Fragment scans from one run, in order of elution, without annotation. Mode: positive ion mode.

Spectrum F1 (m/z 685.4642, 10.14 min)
95.084 (7), 159.116 (8), 161.131 (11), 405.223 (31), 483.397 (7), 513.350 (9), 682.542 (14), 683.428 (9), 683.495 (23), 685.466 (100)

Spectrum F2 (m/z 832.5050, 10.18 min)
309.278 (100), 310.280 (22), 351.066 (12), 367.024 (13), 509.206 (13), 537.267 (50), 538.272 (20), 639.341 (27), 829.624 (27), 830.634 (15)

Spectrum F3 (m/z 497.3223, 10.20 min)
142.119 (10), 143.074 (10), 151.082 (12), 161.092 (16), 177.087 (13), 177.128 (10), 178.096 (10), 209.126 (10), 297.226 (9), 497.319 (100)

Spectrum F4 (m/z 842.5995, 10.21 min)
175.132 (75), 233.173 (70), 365.136 (75), 389.250 (44), 563.371 (67), 839.595 (68), 839.652 (78), 840.580 (46), 840.649 (85), 842.597 (100)

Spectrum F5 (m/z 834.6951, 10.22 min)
115.075 (18), 117.091 (11), 175.132 (30), 233.173 (16), 291.215 (15), 309.278 (100), 310.280 (14), 537.271 (13), 621.415 (14), 834.702 (29)

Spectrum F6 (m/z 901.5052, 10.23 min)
175.134 (5), 284.266 (8), 519.372 (5), 635.337 (7), 664.981 (5), 898.693 (6), 899.623 (9), 899.682 (17), 899.753 (8), 901.503 (100)

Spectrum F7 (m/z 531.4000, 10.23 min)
147.121 (4), 235.123 (5), 261.146 (11), 275.160 (100), 276.165 (17), 529.374 (4)

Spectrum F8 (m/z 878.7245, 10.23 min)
155.109 (9), 309.277 (100), 310.277 (27), 311.294 (15), 376.990 (9), 507.132 (15), 875.605 (9), 875.694 (8), 876.625 (8), 878.726 (44)

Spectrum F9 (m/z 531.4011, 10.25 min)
235.130 (5), 261.145 (5), 275.162 (100), 276.165 (25), 529.306 (5), 531.403 (15)

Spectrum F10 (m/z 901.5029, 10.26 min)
199.169 (9), 235.127 (6), 283.261 (10), 284.269 (14), 505.393 (10), 898.607 (7), 898.683 (12), 899.616 (7), 899.670 (10), 901.502 (100)

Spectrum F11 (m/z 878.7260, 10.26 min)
117.092 (10), 135.117 (8), 251.155 (7), 309.277 (100), 310.285 (23), 376.996 (8), 507.130 (11), 844.600 (11), 875.663 (8), 878.720 (35)

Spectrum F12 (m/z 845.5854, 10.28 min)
157.119 (28), 175.133 (36), 186.122 (32), 215.145 (36), 447.298 (32), 563.379 (29), 842.098 (37), 842.607 (39), 843.109 (33), 845.579 (100)

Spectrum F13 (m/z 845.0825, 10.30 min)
175.131 (26), 186.123 (40), 244.165 (27), 273.185 (24), 447.294 (21), 505.334 (25), 842.099 (23), 842.603 (49), 843.105 (29), 845.084 (100)

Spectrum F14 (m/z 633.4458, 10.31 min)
135.118 (10), 139.075 (9), 211.095 (15), 251.126 (10), 321.196 (13), 347.175 (12), 630.490 (12), 631.411 (17), 631.493 (29), 633.441 (100)

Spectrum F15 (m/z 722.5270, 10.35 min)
117.090 (27), 175.133 (21), 226.949 (14), 233.170 (18), 283.261 (100), 291.215 (17), 447.289 (16), 719.518 (18), 720.533 (17), 720.625 (40)

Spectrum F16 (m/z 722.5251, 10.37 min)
108.083 (22), 117.090 (38), 175.134 (52), 233.174 (32), 283.262 (100), 447.289 (42), 563.370 (28), 719.505 (28), 720.538 (45), 720.636 (36)

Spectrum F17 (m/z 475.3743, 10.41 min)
157.121 (6), 161.129 (8), 171.135 (8), 191.103 (100), 192.105 (18), 223.153 (8), 337.105 (12), 431.342 (7), 473.358 (12), 475.374 (20)

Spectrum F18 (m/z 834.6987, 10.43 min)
115.074 (9), 117.095 (9), 175.134 (18), 233.174 (10), 309.278 (100), 310.284 (27), 311.291 (12), 389.251 (11), 519.401 (10), 834.694 (16)

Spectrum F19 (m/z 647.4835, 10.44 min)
125.097 (6), 297.279 (6), 317.166 (5), 320.186 (6), 337.101 (50), 361.195 (6), 391.243 (6), 644.461 (6), 645.467 (24), 647.481 (100)

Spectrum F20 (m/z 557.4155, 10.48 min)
124.089 (12), 149.097 (14), 209.116 (11), 255.234 (16), 285.243 (11), 301.176 (100), 302.182 (21), 303.185 (17), 555.392 (13), 557.412 (36)

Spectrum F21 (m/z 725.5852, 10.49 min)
115.073 (12), 233.173 (18), 284.266 (11), 447.292 (13), 505.340 (17), 563.374 (14), 589.479 (20), 621.417 (12), 679.458 (12), 725.587 (100)

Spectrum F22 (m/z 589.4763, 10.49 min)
235.131 (13), 277.138 (12), 305.172 (20), 307.186 (100), 308.193 (19), 317.175 (58), 318.174 (15), 587.434 (15), 587.541 (19), 589.469 (36)

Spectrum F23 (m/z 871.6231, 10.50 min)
99.081 (45), 175.133 (100), 233.174 (90), 244.166 (87), 273.189 (64), 291.216 (64), 447.292 (40), 563.375 (52), 679.448 (46), 869.643 (46)

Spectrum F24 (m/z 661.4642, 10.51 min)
109.097 (9), 379.258 (10), 403.242 (13), 405.227 (11), 467.374 (12), 468.372 (9), 489.355 (20), 590.482 (11), 659.492 (27), 661.465 (100)

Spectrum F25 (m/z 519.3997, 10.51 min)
127.084 (8), 233.113 (35), 235.130 (100), 236.133 (21), 261.143 (8), 337.106 (9), 459.398 (9), 516.375 (8), 517.383 (18), 519.402 (28)

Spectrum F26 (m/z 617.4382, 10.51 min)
307.185 (8), 311.293 (17), 333.166 (48), 334.172 (12), 335.178 (10), 345.198 (9), 459.345 (12), 615.417 (11), 615.466 (18), 617.440 (100)

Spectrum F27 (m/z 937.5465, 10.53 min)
395.020 (3), 396.021 (2), 413.030 (3), 414.047 (2), 469.104 (2), 767.396 (2), 935.534 (30), 935.682 (2), 935.752 (2), 937.546 (100)

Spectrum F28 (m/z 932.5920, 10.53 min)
393.009 (42), 395.025 (59), 411.013 (32), 413.036 (100), 467.081 (37), 469.095 (82), 470.102 (26), 523.140 (43), 525.163 (75), 581.225 (35)

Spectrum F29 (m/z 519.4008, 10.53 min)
135.122 (5), 137.101 (7), 233.113 (28), 234.115 (6), 235.129 (100), 237.133 (5), 257.236 (7), 499.345 (5), 517.385 (14), 519.396 (25)

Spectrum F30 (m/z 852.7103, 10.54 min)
133.084 (8), 181.125 (7), 183.211 (8), 216.926 (7), 283.261 (100), 284.263 (10), 849.689 (6), 850.680 (7), 850.717 (8), 852.706 (21)

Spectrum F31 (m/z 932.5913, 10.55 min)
393.007 (24), 395.022 (94), 411.019 (17), 413.033 (100), 414.034 (28), 469.096 (87), 525.156 (57), 526.163 (23), 655.299 (19), 711.361 (29)

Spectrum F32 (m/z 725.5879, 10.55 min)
175.132 (13), 199.166 (31), 389.249 (14), 438.286 (12), 447.292 (15), 496.322 (14), 505.335 (17), 563.375 (16), 679.461 (15), 725.589 (100)

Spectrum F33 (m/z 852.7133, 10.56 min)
151.146 (6), 175.128 (7), 193.120 (6), 283.262 (100), 284.264 (37), 307.270 (6), 327.299 (6), 509.401 (7), 849.689 (11), 852.710 (28)

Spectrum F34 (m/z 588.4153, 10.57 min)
175.131 (33), 307.185 (98), 317.171 (100), 447.284 (72), 505.337 (44), 563.375 (58), 585.420 (37), 585.464 (43), 586.418 (42), 586.474 (35)

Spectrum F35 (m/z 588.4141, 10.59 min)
175.137 (31), 233.179 (25), 307.186 (88), 317.172 (100), 351.225 (36), 389.249 (34), 415.370 (26), 505.331 (26), 563.375 (43), 586.430 (35)

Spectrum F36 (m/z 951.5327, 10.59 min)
117.095 (17), 505.337 (18), 947.700 (18), 947.757 (18), 948.628 (16), 948.735 (17), 949.557 (50), 949.699 (22), 949.740 (17), 951.533 (100)

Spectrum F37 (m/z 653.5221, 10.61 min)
337.104 (100), 338.104 (27), 361.236 (7), 369.207 (6), 399.212 (5), 401.224 (7), 499.373 (5), 589.481 (7), 651.498 (6), 653.525 (33)

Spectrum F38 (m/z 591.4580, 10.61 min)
307.187 (100), 313.196 (9), 318.173 (8), 319.187 (7), 389.243 (8), 409.264 (10), 438.327 (8), 589.386 (20), 589.453 (18), 591.463 (30)

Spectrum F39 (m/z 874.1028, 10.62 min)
175.132 (23), 186.123 (26), 215.143 (33), 244.166 (26), 273.186 (35), 679.461 (21), 871.125 (43), 871.628 (63), 872.128 (25), 874.103 (100)

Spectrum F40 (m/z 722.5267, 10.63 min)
117.092 (20), 175.132 (41), 233.175 (24), 283.262 (100), 284.266 (31), 291.216 (18), 447.292 (17), 505.329 (22), 621.419 (16), 720.641 (49)

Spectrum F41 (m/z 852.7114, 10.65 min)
117.091 (13), 125.097 (4), 173.129 (4), 175.133 (5), 283.261 (100), 284.265 (20), 327.292 (7), 849.684 (9), 850.701 (8), 852.718 (14)

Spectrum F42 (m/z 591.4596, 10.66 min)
307.187 (100), 308.192 (8), 331.203 (8), 389.252 (10), 438.290 (10), 447.295 (13), 505.333 (15), 589.391 (9), 589.448 (21), 591.459 (35)

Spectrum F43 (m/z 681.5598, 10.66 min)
199.171 (22), 337.103 (54), 338.111 (11), 365.135 (100), 366.139 (21), 367.141 (7), 401.229 (14), 679.504 (8), 679.556 (7), 681.565 (34)

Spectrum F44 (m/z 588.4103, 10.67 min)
186.125 (41), 233.174 (48), 307.193 (59), 389.254 (43), 411.358 (70), 447.291 (78), 505.337 (100), 563.370 (67), 585.442 (92), 586.411 (54)

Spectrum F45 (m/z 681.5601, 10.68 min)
199.167 (14), 337.102 (61), 338.104 (5), 365.134 (100), 366.140 (29), 369.245 (6), 401.233 (12), 402.231 (6), 615.493 (16), 681.562 (52)

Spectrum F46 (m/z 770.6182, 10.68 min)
134.098 (6), 284.270 (7), 343.208 (6), 464.348 (9), 485.284 (8), 515.351 (9), 725.479 (6), 767.579 (22), 768.580 (14), 770.616 (100)

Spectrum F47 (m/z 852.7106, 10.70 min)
115.076 (8), 117.088 (10), 133.084 (10), 215.162 (9), 233.175 (15), 283.262 (100), 284.265 (24), 307.260 (12), 849.651 (9), 852.713 (27)

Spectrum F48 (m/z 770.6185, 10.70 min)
184.073 (13), 284.265 (23), 285.274 (9), 487.302 (10), 766.528 (10), 767.563 (13), 767.622 (17), 767.672 (10), 768.625 (10), 770.617 (100)

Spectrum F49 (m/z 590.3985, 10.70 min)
105.070 (18), 199.170 (20), 305.171 (24), 447.288 (35), 505.348 (22), 563.370 (27), 587.546 (35), 588.431 (21), 588.552 (29), 590.394 (100)

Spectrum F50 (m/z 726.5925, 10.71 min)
117.090 (20), 351.223 (17), 389.248 (26), 438.294 (25), 447.291 (31), 467.303 (15), 496.325 (25), 563.369 (21), 679.461 (19), 726.588 (100)

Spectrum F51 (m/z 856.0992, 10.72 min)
99.082 (19), 117.089 (33), 175.135 (29), 233.174 (51), 283.265 (44), 852.711 (98), 853.626 (57), 853.714 (100), 854.137 (25), 856.092 (59)

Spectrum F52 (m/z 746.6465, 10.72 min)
117.092 (5), 133.084 (8), 309.278 (100), 310.280 (20), 311.291 (16), 337.100 (8), 397.380 (7), 743.548 (6), 744.528 (6), 746.647 (4)

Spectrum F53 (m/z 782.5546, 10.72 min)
117.090 (86), 157.120 (32), 175.131 (100), 233.173 (62), 244.159 (32), 447.295 (48), 621.422 (41), 679.457 (41), 738.494 (32), 782.554 (31)

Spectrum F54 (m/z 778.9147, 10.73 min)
117.092 (26), 157.121 (37), 175.132 (100), 233.177 (70), 291.213 (34), 447.291 (26), 505.335 (45), 621.410 (35), 679.453 (26), 776.541 (29)

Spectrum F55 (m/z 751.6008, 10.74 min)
177.110 (5), 309.277 (13), 310.284 (20), 311.290 (19), 615.490 (13), 747.588 (8), 748.594 (8), 749.523 (8), 749.576 (9), 751.601 (100)

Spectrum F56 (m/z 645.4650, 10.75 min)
149.134 (15), 233.079 (16), 303.191 (14), 361.196 (26), 361.230 (20), 389.222 (14), 642.514 (14), 643.442 (47), 643.482 (35), 645.469 (100)

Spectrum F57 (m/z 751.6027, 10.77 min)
149.097 (5), 227.198 (4), 283.269 (4), 309.279 (12), 310.283 (8), 311.293 (19), 615.493 (9), 749.508 (5), 749.549 (6), 751.605 (100)

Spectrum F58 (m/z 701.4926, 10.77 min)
309.277 (100), 310.276 (27), 387.249 (49), 388.248 (28), 417.226 (26), 419.236 (19), 698.556 (28), 699.477 (28), 699.540 (42), 701.492 (93)

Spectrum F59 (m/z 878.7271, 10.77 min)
309.276 (100), 310.284 (28), 311.289 (16), 505.332 (14), 874.107 (23), 874.608 (49), 875.097 (41), 875.623 (28), 875.676 (12), 878.719 (36)

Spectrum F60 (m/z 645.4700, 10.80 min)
166.099 (22), 331.189 (15), 361.200 (26), 387.242 (16), 389.228 (58), 642.497 (28), 643.409 (32), 643.456 (24), 643.508 (34), 645.468 (100)

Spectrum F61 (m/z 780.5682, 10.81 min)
115.076 (65), 117.091 (100), 157.121 (54), 175.131 (100), 233.175 (60), 409.270 (39), 563.373 (31), 641.509 (33), 642.515 (30), 679.464 (37)

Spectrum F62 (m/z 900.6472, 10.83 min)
117.090 (24), 157.124 (20), 175.131 (33), 233.172 (32), 447.291 (33), 764.562 (20), 897.658 (40), 897.725 (36), 898.674 (46), 900.657 (100)

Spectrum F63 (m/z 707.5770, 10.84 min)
184.075 (5), 311.291 (14), 312.295 (13), 365.134 (100), 366.139 (23), 641.513 (45), 642.523 (8), 704.500 (6), 705.519 (9), 707.581 (50)

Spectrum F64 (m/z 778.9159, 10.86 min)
117.093 (49), 157.122 (40), 175.133 (100), 233.174 (100), 349.260 (43), 447.289 (38), 505.335 (31), 621.408 (45), 641.513 (57), 737.502 (48)

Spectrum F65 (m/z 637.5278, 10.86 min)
93.068 (11), 199.164 (26), 200.183 (12), 337.103 (13), 337.272 (40), 339.287 (24), 383.217 (12), 635.481 (19), 635.518 (18), 637.534 (100)

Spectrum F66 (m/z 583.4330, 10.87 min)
143.091 (5), 159.118 (7), 165.116 (5), 299.161 (100), 300.159 (17), 301.172 (10), 327.197 (5), 580.514 (5), 581.472 (5), 583.430 (63)

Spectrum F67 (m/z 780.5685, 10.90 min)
157.124 (35), 175.131 (91), 233.173 (100), 291.212 (53), 505.320 (35), 563.372 (37), 641.511 (60), 642.506 (38), 679.457 (45), 778.621 (42)

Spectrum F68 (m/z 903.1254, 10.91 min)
175.130 (21), 186.126 (32), 233.172 (21), 244.163 (33), 273.187 (22), 447.289 (22), 900.146 (54), 900.648 (70), 901.151 (38), 903.127 (100)

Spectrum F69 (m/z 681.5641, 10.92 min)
119.085 (5), 284.266 (8), 337.104 (41), 361.238 (7), 365.135 (100), 366.140 (22), 367.145 (5), 399.211 (6), 679.558 (13), 681.565 (92)

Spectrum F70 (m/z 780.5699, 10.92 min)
117.091 (46), 157.123 (41), 175.133 (100), 233.173 (77), 291.218 (60), 447.294 (47), 505.335 (55), 641.515 (70), 679.457 (57), 777.572 (35)

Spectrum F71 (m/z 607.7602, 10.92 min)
117.089 (47), 175.132 (78), 233.178 (57), 389.250 (100), 438.279 (42), 447.291 (57), 563.374 (45), 604.463 (66), 605.467 (58), 605.502 (57)

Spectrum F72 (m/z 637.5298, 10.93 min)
93.072 (15), 209.118 (12), 325.201 (13), 337.099 (26), 337.275 (21), 339.287 (23), 385.233 (20), 635.478 (17), 635.514 (18), 637.538 (100)

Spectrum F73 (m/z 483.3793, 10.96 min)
89.059 (6), 91.058 (6), 165.149 (5), 227.140 (100), 308.232 (6), 312.357 (6), 347.046 (6), 435.346 (6), 437.374 (7), 483.375 (48)

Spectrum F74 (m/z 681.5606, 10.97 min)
217.116 (5), 284.266 (5), 337.103 (39), 338.107 (7), 365.134 (72), 366.138 (19), 401.225 (14), 427.212 (4), 679.545 (9), 681.562 (100)

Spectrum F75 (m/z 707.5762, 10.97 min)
309.279 (8), 310.281 (10), 311.293 (36), 365.134 (100), 366.133 (22), 641.505 (21), 704.501 (10), 705.471 (13), 705.549 (7), 707.573 (91)

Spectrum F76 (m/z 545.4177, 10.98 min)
125.098 (5), 199.168 (8), 233.114 (100), 234.119 (14), 234.161 (5), 251.128 (9), 261.146 (22), 262.147 (9), 263.171 (7), 545.413 (50)

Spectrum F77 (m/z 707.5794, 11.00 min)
309.277 (7), 310.285 (9), 311.292 (24), 365.136 (93), 366.139 (31), 641.513 (12), 642.518 (11), 704.512 (10), 705.495 (7), 707.578 (100)

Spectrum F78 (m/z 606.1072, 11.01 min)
117.092 (51), 175.129 (35), 319.188 (100), 320.190 (24), 389.250 (32), 447.296 (55), 505.332 (38), 563.372 (27), 603.456 (100), 604.462 (54)

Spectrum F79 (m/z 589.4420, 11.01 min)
121.100 (4), 277.142 (5), 303.151 (5), 303.192 (6), 305.171 (100), 306.175 (12), 333.199 (4), 587.425 (16), 587.549 (13), 589.441 (32)

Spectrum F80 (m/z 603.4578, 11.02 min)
115.074 (10), 317.171 (56), 319.187 (100), 320.191 (20), 365.135 (9), 389.247 (13), 447.292 (9), 505.335 (9), 601.438 (14), 603.460 (37)

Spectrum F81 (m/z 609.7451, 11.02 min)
233.174 (18), 329.205 (10), 389.253 (36), 447.296 (27), 467.304 (13), 496.324 (10), 505.331 (31), 563.376 (17), 607.467 (30), 609.746 (100)

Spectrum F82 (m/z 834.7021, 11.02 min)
309.277 (100), 310.279 (16), 505.333 (5), 764.569 (28), 765.566 (14), 766.571 (7), 831.622 (5), 831.700 (5), 832.664 (7), 834.698 (26)

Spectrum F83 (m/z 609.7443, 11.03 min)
175.131 (27), 233.174 (21), 389.250 (35), 447.290 (38), 503.323 (20), 505.336 (50), 563.370 (25), 607.471 (37), 607.526 (21), 609.746 (100)

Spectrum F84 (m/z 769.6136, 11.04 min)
175.133 (6), 233.150 (6), 283.262 (19), 284.265 (15), 629.452 (10), 765.567 (19), 766.595 (22), 767.494 (8), 767.601 (64), 769.616 (100)

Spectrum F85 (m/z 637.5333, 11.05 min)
165.092 (9), 167.103 (6), 264.268 (5), 284.262 (5), 325.193 (9), 337.273 (8), 383.226 (7), 385.232 (15), 635.519 (18), 637.540 (100)

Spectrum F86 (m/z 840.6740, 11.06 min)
117.090 (8), 227.200 (100), 228.202 (15), 263.121 (9), 310.279 (9), 525.354 (12), 553.359 (9), 837.633 (11), 838.615 (12), 840.669 (35)

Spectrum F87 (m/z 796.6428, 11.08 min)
153.086 (6), 227.200 (100), 228.206 (13), 311.287 (6), 337.105 (12), 365.135 (6), 515.418 (5), 629.444 (5), 793.593 (6), 796.640 (51)

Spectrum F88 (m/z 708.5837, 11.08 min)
227.199 (34), 311.302 (11), 312.291 (9), 365.134 (100), 366.135 (38), 367.136 (8), 385.235 (8), 427.243 (7), 641.515 (10), 708.581 (76)

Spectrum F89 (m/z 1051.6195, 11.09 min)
177.111 (4), 185.945 (4), 275.199 (5), 639.234 (6), 654.361 (4), 848.596 (4), 957.547 (5), 1007.743 (4), 1049.606 (20), 1051.620 (100)

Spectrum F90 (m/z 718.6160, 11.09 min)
283.262 (100), 284.264 (11), 307.263 (21), 308.267 (4), 323.260 (6), 679.460 (4)

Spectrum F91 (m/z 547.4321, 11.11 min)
81.072 (9), 105.068 (9), 121.062 (9), 135.081 (10), 223.132 (7), 233.112 (33), 235.127 (100), 337.099 (21), 545.414 (30), 547.427 (59)

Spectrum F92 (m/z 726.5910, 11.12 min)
262.254 (34), 284.270 (11), 389.250 (14), 467.308 (16), 467.814 (8), 525.351 (8), 621.448 (8), 723.576 (79), 724.579 (40), 726.595 (100)

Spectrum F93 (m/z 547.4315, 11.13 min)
199.168 (10), 233.111 (14), 235.128 (100), 261.149 (18), 263.162 (8), 290.177 (18), 337.112 (23), 505.453 (8), 545.412 (29), 547.425 (36)

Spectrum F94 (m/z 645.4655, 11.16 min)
145.104 (55), 233.076 (100), 303.194 (58), 333.166 (81), 359.220 (75), 363.266 (96), 387.253 (99), 389.230 (66), 643.438 (65), 643.487 (91)

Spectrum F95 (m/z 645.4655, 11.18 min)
333.166 (97), 334.168 (32), 359.222 (30), 360.181 (33), 361.197 (27), 387.250 (100), 388.253 (27), 389.222 (36), 642.473 (54), 643.491 (72)

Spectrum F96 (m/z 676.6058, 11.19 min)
283.261 (100), 284.265 (17), 307.260 (16), 337.103 (19), 365.135 (40), 366.139 (5)

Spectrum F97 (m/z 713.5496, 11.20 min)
227.197 (14), 307.265 (8), 323.256 (21), 429.315 (8), 645.432 (17), 709.589 (10), 710.531 (11), 710.580 (13), 711.567 (14), 713.551 (100)

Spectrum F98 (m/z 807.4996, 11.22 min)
283.261 (9), 337.104 (31), 338.106 (7), 493.384 (100), 494.388 (30), 495.392 (6)

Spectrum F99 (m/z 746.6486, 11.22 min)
309.277 (100), 310.281 (23), 311.282 (5), 744.838 (5), 746.650 (4)

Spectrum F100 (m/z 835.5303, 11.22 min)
309.276 (12), 310.279 (4), 365.133 (64), 366.138 (18), 367.140 (4), 381.259 (5), 493.382 (100), 494.388 (25), 495.386 (5)

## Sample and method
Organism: Homo sapiens
Mass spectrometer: maXis
Study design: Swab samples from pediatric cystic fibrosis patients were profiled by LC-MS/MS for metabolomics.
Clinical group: pediatric cystic fibrosis
Method: maXis LC-MS/MS
Dataset: Pediatric CF samples
MassIVE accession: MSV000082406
